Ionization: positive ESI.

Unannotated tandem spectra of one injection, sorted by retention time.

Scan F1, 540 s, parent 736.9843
m/z  Relative intensity %
117.090  12
307.264  8
309.277  19
310.281  12
311.290  7
323.255  13
474.006  6
583.369  6
711.527  8
717.496  11
718.013  6
733.482  7
733.524  8
734.003  13
734.468  17
734.559  16
735.027  9
736.986  100

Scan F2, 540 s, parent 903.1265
m/z  Relative intensity %
83.083  7
184.075  4
307.256  5
309.285  7
335.229  5
369.215  5
823.570  5
847.902  5
898.576  9
898.638  5
899.607  21
900.094  6
900.585  11
900.654  17
901.079  5
901.115  7
901.606  32
903.122  100

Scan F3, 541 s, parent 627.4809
m/z  Relative intensity %
85.101  3
109.102  3
152.086  3
177.113  3
241.111  3
269.933  4
292.945  4
339.329  3
371.222  3
478.001  3
542.030  4
588.541  7
623.040  5
624.034  56
625.029  8
625.430  6
625.481  3
627.482  100

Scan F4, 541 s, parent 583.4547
m/z  Relative intensity %
81.068  2
87.044  2
175.137  3
184.131  2
189.092  2
303.191  3
324.284  3
343.197  2
441.387  2
475.993  2
563.379  2
580.465  2
580.536  3
581.393  3
581.427  3
581.507  2
581.923  2
583.456  100

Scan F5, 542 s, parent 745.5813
m/z  Relative intensity %
117.088  3
133.084  2
155.104  2
205.155  2
271.847  2
309.197  3
309.280  5
323.252  2
630.933  2
715.469  3
742.006  3
742.113  4
742.511  4
742.994  5
743.472  15
743.565  28
743.971  6
745.579  100

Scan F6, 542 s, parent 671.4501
m/z  Relative intensity %
93.069  4
117.093  5
135.114  4
151.147  3
211.173  4
307.266  9
309.285  13
332.178  4
453.286  3
567.197  5
618.414  3
631.607  4
668.475  5
668.993  4
669.456  7
669.511  8
669.676  4
671.451  100

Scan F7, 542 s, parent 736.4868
m/z  Relative intensity %
99.042  5
175.150  4
279.232  7
305.244  4
309.279  17
312.311  4
317.208  4
323.252  8
704.413  4
732.485  5
732.956  4
733.465  6
733.497  8
733.570  7
733.974  8
734.513  9
734.576  5
736.487  100

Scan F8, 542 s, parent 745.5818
m/z  Relative intensity %
118.099  2
175.128  2
197.079  2
309.278  4
323.248  2
479.322  2
562.524  2
714.977  2
741.541  2
741.621  2
742.497  5
742.564  2
742.985  4
743.402  2
743.485  5
743.563  20
743.985  6
745.580  100

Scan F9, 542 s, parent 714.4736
m/z  Relative intensity %
89.059  6
117.087  6
210.960  5
307.265  7
309.280  22
310.277  5
311.296  9
389.227  5
495.227  6
675.424  6
696.700  4
711.488  9
711.548  6
711.582  7
711.982  7
712.466  5
712.516  12
714.473  100

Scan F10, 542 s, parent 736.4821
m/z  Relative intensity %
125.094  10
133.083  7
153.086  6
309.279  32
342.221  6
454.266  7
473.339  8
725.506  7
732.426  8
732.486  12
732.987  11
733.463  12
733.506  11
733.559  8
733.950  9
734.004  10
734.505  13
736.481  100

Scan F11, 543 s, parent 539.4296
m/z  Relative intensity %
161.122  4
187.985  6
219.100  4
256.202  7
264.256  4
282.274  18
286.260  4
295.237  4
400.298  4
522.476  4
536.544  5
536.612  55
537.280  9
537.330  4
537.441  6
537.620  19
537.889  4
539.427  100

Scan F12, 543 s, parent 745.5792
m/z  Relative intensity %
115.071  2
118.071  2
295.233  2
309.275  3
310.278  2
487.335  3
582.539  2
683.526  2
714.482  3
714.964  2
715.971  3
742.512  3
742.577  4
743.514  7
743.556  7
743.802  2
744.007  4
745.579  100

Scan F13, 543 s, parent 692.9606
m/z  Relative intensity %
99.077  9
238.164  7
262.200  6
264.936  7
278.136  7
298.278  8
307.261  18
309.280  13
323.259  12
488.321  7
687.410  6
689.448  12
689.495  10
690.469  18
690.767  9
690.980  8
691.456  12
692.961  100

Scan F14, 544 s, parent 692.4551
m/z  Relative intensity %
117.091  7
179.104  5
181.150  8
241.249  6
283.265  6
309.282  13
336.979  6
351.255  6
389.274  6
416.950  6
549.260  7
641.955  7
689.452  6
689.530  10
689.975  7
690.454  10
690.516  7
692.456  100

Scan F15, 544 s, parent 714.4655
m/z  Relative intensity %
277.222  9
309.275  13
312.303  9
323.261  12
357.227  9
447.279  10
496.829  10
547.367  10
659.772  13
710.970  11
711.429  16
711.502  14
711.560  12
711.992  14
712.487  22
712.555  10
712.783  17
714.470  100

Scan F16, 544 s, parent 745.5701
m/z  Relative intensity %
131.075  3
137.134  3
195.111  3
309.286  4
311.296  7
485.331  3
493.322  3
646.903  3
713.534  5
741.502  6
742.497  8
742.593  5
742.983  5
743.412  4
743.498  9
743.569  17
743.985  9
745.581  100

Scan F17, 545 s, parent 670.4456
m/z  Relative intensity %
95.048  11
160.053  14
237.218  13
268.270  11
279.235  14
282.279  13
307.261  14
309.281  20
477.295  11
507.414  11
525.950  13
666.679  12
666.961  22
667.140  12
667.486  13
668.455  20
668.493  13
670.448  100

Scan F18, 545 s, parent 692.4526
m/z  Relative intensity %
133.091  5
175.131  5
262.195  4
309.282  5
313.155  4
404.211  4
457.300  5
676.665  5
686.544  6
688.773  5
689.210  7
689.462  7
689.515  5
689.597  5
689.971  8
690.466  10
690.947  8
692.458  100

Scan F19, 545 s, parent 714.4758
m/z  Relative intensity %
81.061  7
101.093  6
108.086  9
117.070  7
169.100  7
205.155  5
268.219  6
284.216  5
351.767  6
473.380  6
487.323  8
710.481  11
710.556  6
711.476  20
711.561  8
711.993  9
712.487  10
714.475  100

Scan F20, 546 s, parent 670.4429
m/z  Relative intensity %
163.110  17
283.270  14
309.272  18
323.259  14
385.240  16
406.250  13
438.300  14
444.777  14
629.156  13
630.065  15
649.633  16
650.946  15
666.707  27
667.471  26
667.540  12
668.061  15
668.512  20
670.445  100

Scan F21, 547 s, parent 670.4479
m/z  Relative intensity %
108.085  15
121.102  11
167.132  9
233.172  10
279.235  12
307.241  9
371.117  9
445.020  10
539.095  10
653.395  10
666.699  10
666.946  11
667.449  19
667.493  12
667.546  12
667.949  15
668.511  16
670.443  100

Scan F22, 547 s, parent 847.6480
m/z  Relative intensity %
101.058  5
215.124  4
233.167  4
323.263  4
323.292  4
462.314  4
763.475  5
843.529  6
843.593  7
844.053  9
844.547  19
845.052  9
845.250  4
845.565  17
845.634  19
845.746  4
846.070  6
847.650  100

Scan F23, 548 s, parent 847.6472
m/z  Relative intensity %
87.036  4
309.278  5
314.881  3
342.907  3
681.430  3
774.483  4
832.505  3
834.036  4
843.540  6
844.053  12
844.548  23
845.056  11
845.468  3
845.549  20
845.634  19
846.025  5
846.077  8
847.648  100

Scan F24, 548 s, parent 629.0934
m/z  Relative intensity %
81.030  21
83.086  12
137.084  12
149.133  14
212.105  14
233.169  16
369.053  12
409.260  13
544.706  14
584.748  11
625.435  19
625.932  30
626.290  12
626.421  63
626.912  33
627.427  62
627.537  15
629.093  100

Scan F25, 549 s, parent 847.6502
m/z  Relative intensity %
259.151  5
307.233  4
309.275  7
369.207  3
613.413  4
731.588  4
757.015  4
760.502  5
803.532  4
843.553  10
843.597  8
844.064  11
844.542  16
845.066  15
845.554  15
845.623  15
846.072  8
847.650  100

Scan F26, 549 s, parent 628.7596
m/z  Relative intensity %
79.055  10
123.013  13
197.088  10
198.113  12
244.162  10
251.172  11
312.329  12
330.357  10
414.210  10
556.321  20
609.303  10
625.498  21
626.085  11
626.332  12
626.420  30
626.669  16
626.918  27
628.765  100

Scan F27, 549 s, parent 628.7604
m/z  Relative intensity %
137.104  6
169.162  7
175.129  10
233.176  7
248.163  6
283.070  7
293.139  6
441.299  7
447.277  7
505.327  7
625.415  7
625.442  6
625.900  7
626.038  6
626.422  35
626.930  14
626.973  7
628.755  100

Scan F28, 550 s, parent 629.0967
m/z  Relative intensity %
111.081  7
117.093  15
157.119  11
175.126  8
221.164  10
579.341  8
584.238  9
625.431  11
625.960  17
626.047  12
626.414  35
626.501  14
626.656  8
626.925  10
627.326  16
627.423  50
627.481  12
629.093  100

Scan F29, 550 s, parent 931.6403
m/z  Relative intensity %
95.082  7
215.128  6
309.273  7
466.307  6
705.765  8
717.945  6
847.565  13
848.055  20
849.055  9
851.555  7
909.068  9
927.644  16
928.601  11
929.152  12
929.602  10
929.683  14
929.958  7
931.641  100

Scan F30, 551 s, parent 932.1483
m/z  Relative intensity %
237.153  5
307.267  7
477.256  6
847.554  9
848.079  8
848.562  5
849.070  6
849.569  12
912.647  5
927.669  6
928.141  8
928.672  8
929.091  8
929.165  10
929.664  10
930.145  5
930.618  13
932.142  100

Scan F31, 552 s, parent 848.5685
m/z  Relative intensity %
81.034  36
291.197  25
307.265  30
309.282  45
311.296  46
353.242  38
514.303  24
522.423  25
656.436  25
835.165  26
845.050  83
845.542  24
845.637  69
846.077  26
846.562  77
846.641  74
847.066  100
848.575  97

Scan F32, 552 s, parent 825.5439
m/z  Relative intensity %
175.131  20
186.121  20
283.265  21
285.280  16
291.212  19
309.280  32
325.284  14
542.269  15
767.492  14
821.535  56
821.625  16
821.887  19
822.033  32
822.542  40
823.036  41
823.562  33
823.628  17
825.542  100

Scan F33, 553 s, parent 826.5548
m/z  Relative intensity %
247.239  18
307.269  24
309.264  18
309.282  22
310.289  29
311.295  16
312.308  17
467.800  17
814.556  17
822.521  45
823.066  33
823.538  64
823.653  40
824.019  42
824.069  30
824.539  89
824.635  17
826.550  100

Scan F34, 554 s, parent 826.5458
m/z  Relative intensity %
117.094  15
177.113  18
233.179  19
307.260  12
309.277  16
311.288  20
399.270  12
746.500  15
822.545  28
823.014  22
823.070  20
823.220  18
823.585  27
823.641  30
824.510  19
824.555  18
824.642  26
826.551  100

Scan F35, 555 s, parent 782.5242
m/z  Relative intensity %
85.099  14
99.077  8
101.097  10
133.084  9
173.120  8
184.210  8
233.177  10
299.287  20
303.088  7
307.264  12
309.280  17
311.302  9
351.736  8
778.535  18
779.535  27
780.511  15
780.553  17
782.524  100

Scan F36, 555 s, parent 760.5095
m/z  Relative intensity %
186.129  11
215.150  13
283.262  18
325.274  11
429.366  10
632.835  12
656.955  11
724.512  10
756.509  30
756.819  11
757.020  18
757.137  15
757.503  20
757.549  22
758.023  13
758.510  32
759.006  16
760.508  100

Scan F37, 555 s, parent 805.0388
m/z  Relative intensity %
117.089  10
233.179  10
307.262  14
309.280  11
311.293  12
312.293  7
801.046  9
801.163  9
801.541  24
801.693  9
802.052  20
802.538  29
802.597  18
802.649  10
802.891  56
803.029  22
803.220  100
805.035  56

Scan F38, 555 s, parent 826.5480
m/z  Relative intensity %
175.134  13
179.127  11
309.277  19
311.291  16
320.236  12
356.781  10
415.247  12
740.500  12
798.974  10
822.541  19
823.045  29
823.503  12
823.549  25
823.628  16
824.049  37
824.539  31
825.039  11
826.555  100

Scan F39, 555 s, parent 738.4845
m/z  Relative intensity %
156.086  20
307.266  18
307.701  22
309.284  37
311.290  25
655.362  18
675.926  18
734.544  21
734.573  23
735.296  19
735.457  20
735.531  41
735.578  44
735.992  37
736.308  21
736.482  100
736.530  44
736.983  71

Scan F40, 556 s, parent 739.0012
m/z  Relative intensity %
108.084  6
157.101  7
186.128  5
283.265  12
307.264  8
309.275  6
311.289  9
626.542  6
735.514  11
735.569  7
735.993  9
736.421  5
736.493  19
736.583  16
736.991  11
737.377  5
737.494  100
738.998  44

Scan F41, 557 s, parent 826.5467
m/z  Relative intensity %
117.093  23
206.140  12
323.250  20
604.409  13
679.917  13
686.906  13
738.989  20
756.360  12
822.538  13
822.616  17
822.873  22
823.042  16
823.516  12
823.564  31
824.037  35
824.545  25
825.020  15
826.545  100

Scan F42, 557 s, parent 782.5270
m/z  Relative intensity %
115.075  9
175.134  10
292.146  8
299.292  8
307.267  8
309.278  9
497.322  9
577.719  8
778.525  7
779.030  8
779.097  7
779.512  29
779.602  17
780.033  12
780.526  24
780.620  8
781.007  13
782.527  100

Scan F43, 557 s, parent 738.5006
m/z  Relative intensity %
175.132  10
234.825  8
301.856  9
307.262  17
312.202  8
399.282  8
449.238  9
457.762  9
471.203  8
617.482  10
663.930  8
735.382  12
735.522  26
736.009  23
736.173  9
736.513  15
736.584  8
738.497  100

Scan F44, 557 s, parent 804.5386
m/z  Relative intensity %
115.072  11
117.089  21
207.128  10
311.292  17
583.890  9
679.451  10
785.056  10
801.018  8
801.057  10
801.542  16
801.614  20
801.687  10
802.072  10
802.550  15
802.647  13
802.886  40
803.021  13
804.539  100

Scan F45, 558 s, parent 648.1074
m/z  Relative intensity %
99.079  16
109.100  11
132.088  11
175.134  20
204.161  12
214.138  14
244.163  12
268.936  11
347.939  13
374.728  12
391.238  11
642.478  10
644.946  25
645.456  14
645.491  20
646.450  40
646.510  18
648.101  100

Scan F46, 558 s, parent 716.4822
m/z  Relative intensity %
101.060  11
115.074  11
166.125  16
273.190  14
309.275  11
311.300  13
431.802  11
434.955  9
450.010  9
712.784  11
713.483  20
713.543  28
713.982  12
714.284  10
714.465  16
714.568  16
714.966  9
716.490  100

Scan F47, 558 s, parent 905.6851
m/z  Relative intensity %
295.021  7
394.755  7
679.460  7
695.406  6
824.060  7
826.031  6
826.531  11
851.577  6
901.632  6
902.089  10
902.128  10
902.563  13
902.601  14
902.642  11
903.103  11
903.587  6
903.631  8
905.690  100

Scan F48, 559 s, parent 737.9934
m/z  Relative intensity %
109.105  7
115.111  9
117.093  20
307.264  10
308.265  9
309.277  10
310.276  7
311.294  19
485.220  8
567.840  7
613.424  8
717.519  9
734.494  7
734.539  10
735.005  23
735.509  27
736.009  20
737.990  100

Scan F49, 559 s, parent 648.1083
m/z  Relative intensity %
101.060  55
108.085  42
115.072  45
117.090  100
217.104  74
219.170  51
223.100  49
225.148  49
273.190  45
284.736  45
285.207  59
331.212  44
423.261  48
503.293  44
614.756  42
644.965  48
645.196  63
646.456  71

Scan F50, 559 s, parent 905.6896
m/z  Relative intensity %
108.085  11
159.103  7
199.135  9
273.181  11
309.272  7
321.246  6
341.177  7
738.458  7
826.055  7
829.020  6
901.286  12
901.624  7
902.630  18
903.102  14
903.217  7
903.606  7
903.686  13
905.688  100

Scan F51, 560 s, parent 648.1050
m/z  Relative intensity %
159.115  11
166.122  9
233.033  9
294.875  11
348.253  10
349.192  12
407.244  11
409.260  9
467.311  13
579.548  12
644.448  15
644.679  12
644.955  16
645.454  11
645.486  9
645.997  12
646.131  9
648.105  100

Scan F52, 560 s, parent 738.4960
m/z  Relative intensity %
99.079  11
166.132  6
273.187  7
307.266  9
311.294  6
648.436  7
734.557  6
735.164  6
735.470  14
735.548  17
735.859  7
736.013  19
736.129  6
736.243  9
736.511  11
736.579  6
736.979  7
738.502  100

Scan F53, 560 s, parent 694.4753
m/z  Relative intensity %
133.085  20
137.108  32
169.086  24
207.107  23
233.171  18
311.295  64
421.303  18
438.288  22
450.294  29
497.340  26
635.205  18
690.408  20
691.404  25
691.481  56
691.727  24
691.971  42
692.464  56
694.471  100

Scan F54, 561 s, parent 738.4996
m/z  Relative intensity %
87.044  7
99.043  8
108.084  7
157.120  7
173.043  7
195.064  11
213.113  7
233.152  8
309.302  8
311.295  14
485.285  9
605.385  7
718.503  10
735.016  11
736.020  10
736.470  11
736.997  11
738.498  100

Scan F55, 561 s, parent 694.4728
m/z  Relative intensity %
81.038  12
103.074  11
124.096  10
133.102  11
171.101  10
307.255  19
483.802  11
621.420  10
691.421  19
691.484  13
691.972  28
692.221  14
692.459  42
692.532  13
692.613  15
692.704  17
692.960  24
694.472  100

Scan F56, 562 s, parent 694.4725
m/z  Relative intensity %
95.084  9
117.084  11
195.114  9
283.237  9
309.278  14
311.294  20
311.318  13
367.113  11
417.284  23
576.495  9
603.417  8
662.589  13
688.810  9
691.483  20
691.576  10
692.475  29
692.553  10
694.468  100

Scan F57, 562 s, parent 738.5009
m/z  Relative intensity %
155.130  8
189.126  7
311.298  7
323.260  8
411.359  11
467.815  7
693.473  7
699.937  7
734.989  13
735.498  17
735.546  10
735.807  7
735.976  8
736.188  8
736.497  16
736.709  10
736.989  7
738.500  100

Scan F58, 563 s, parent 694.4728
m/z  Relative intensity %
91.058  10
321.241  9
327.178  9
332.189  10
349.261  8
361.134  9
375.259  9
400.760  8
417.298  16
670.477  8
690.800  10
691.457  25
691.516  13
691.826  13
692.206  13
692.464  9
692.575  11
694.471  100

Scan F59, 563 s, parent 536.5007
m/z  Relative intensity %
135.125  19
185.070  25
220.209  21
235.098  18
250.255  18
262.250  100
263.248  51
264.273  56
265.269  29
280.263  26
281.300  18
282.280  34
284.329  30
298.340  53
305.148  18
500.469  22
518.485  88
534.600  36

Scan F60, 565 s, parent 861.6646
m/z  Relative intensity %
117.093  8
186.143  5
309.280  6
389.084  5
405.273  5
782.008  6
793.614  5
803.571  5
803.889  6
856.827  5
857.062  5
858.064  8
858.564  10
858.652  5
859.576  10
859.639  13
860.117  5
861.666  100

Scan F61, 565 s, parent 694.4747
m/z  Relative intensity %
175.131  15
261.179  13
272.178  16
309.276  18
311.291  16
672.631  15
689.437  14
690.487  14
690.999  17
691.165  29
691.388  19
691.470  40
691.960  44
692.454  55
692.568  20
692.657  17
692.943  14
694.472  100

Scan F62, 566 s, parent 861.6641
m/z  Relative intensity %
133.092  5
175.131  10
273.181  5
307.267  4
309.277  5
802.885  6
803.221  4
803.557  6
830.566  4
837.352  4
857.571  10
857.708  5
858.063  10
858.568  11
858.719  4
859.563  8
859.647  14
861.663  100

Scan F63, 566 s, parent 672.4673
m/z  Relative intensity %
99.081  60
133.098  38
175.132  49
188.806  38
307.266  49
395.918  46
501.163  39
538.828  39
553.371  44
583.397  63
625.948  38
629.378  58
669.480  73
669.529  80
669.958  100
670.402  82
670.454  95
670.527  45

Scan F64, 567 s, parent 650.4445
m/z  Relative intensity %
116.109  6
125.099  7
186.123  9
188.140  6
221.106  7
243.158  8
273.195  9
311.296  7
343.211  7
417.286  9
473.035  7
603.966  7
647.366  9
647.940  8
648.110  74
648.444  100
648.594  7
648.771  40

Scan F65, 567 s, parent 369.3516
m/z  Relative intensity %
83.087  17
95.075  6
107.965  6
109.099  6
121.098  6
123.037  6
135.113  7
148.119  8
161.134  8
163.140  10
164.156  8
166.174  6
177.155  6
215.183  6
309.223  6
367.179  9
367.209  27
369.352  100

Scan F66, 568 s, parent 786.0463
m/z  Relative intensity %
108.086  12
476.339  13
485.327  13
529.302  19
629.954  12
641.438  13
679.391  12
782.020  44
782.275  18
782.530  100
782.790  12
783.022  32
783.206  18
783.440  12
783.547  20
783.585  35
784.022  26
784.537  39

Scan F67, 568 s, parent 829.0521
m/z  Relative intensity %
117.089  16
309.276  24
325.224  28
368.217  18
418.794  23
505.337  24
791.065  20
814.056  19
825.053  34
825.608  27
825.667  32
826.057  56
826.130  25
826.561  38
827.049  29
827.237  21
827.549  59
829.053  100

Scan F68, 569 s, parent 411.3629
m/z  Relative intensity %
80.942  3
81.070  4
99.116  4
107.050  3
109.071  5
109.103  4
111.083  4
112.997  4
119.084  5
163.118  5
187.042  5
191.139  4
209.115  4
358.077  4
365.227  4
409.220  6
409.295  7
411.365  100

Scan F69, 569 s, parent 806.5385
m/z  Relative intensity %
302.214  10
309.287  14
332.261  9
639.366  11
802.512  19
802.888  28
802.992  11
803.036  13
803.218  63
803.352  17
803.552  100
803.632  21
803.902  22
804.030  26
804.222  37
804.538  27
804.599  17
806.537  40

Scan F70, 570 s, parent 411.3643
m/z  Relative intensity %
123.045  8
175.108  3
191.176  5
205.196  4
209.036  4
215.087  5
237.110  3
293.207  4
339.131  4
349.192  3
351.165  3
366.371  3
409.177  6
409.220  7
409.268  6
409.367  5
409.763  4
411.361  100

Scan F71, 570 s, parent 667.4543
m/z  Relative intensity %
101.071  6
166.128  9
186.127  11
187.125  6
193.083  7
196.141  8
197.133  7
215.147  15
227.129  6
267.843  7
305.869  11
533.339  8
602.501  9
664.433  6
665.474  6
665.531  6
665.950  21
667.453  100

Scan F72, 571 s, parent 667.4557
m/z  Relative intensity %
103.067  6
117.089  5
157.122  7
175.130  9
198.141  5
233.174  7
267.181  10
383.263  6
412.297  5
602.520  7
608.388  5
623.039  5
664.440  17
665.437  16
665.545  5
665.912  5
667.455  100

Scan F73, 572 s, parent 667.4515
m/z  Relative intensity %
186.131  7
233.187  7
247.828  7
284.699  9
300.948  7
349.109  8
380.263  9
563.387  7
586.380  10
664.464  17
664.696  8
664.962  10
665.324  7
665.423  11
665.466  15
665.516  8
665.949  26
667.455  100

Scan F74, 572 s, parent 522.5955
m/z  Relative intensity %
188.031  1
236.050  1
270.316  3
271.319  1
285.089  1
296.341  1
297.336  1
298.348  3
299.348  1
339.097  1
478.251  1
479.046  1
490.356  1
508.903  1
517.202  1
520.323  1
520.583  5
522.598  100
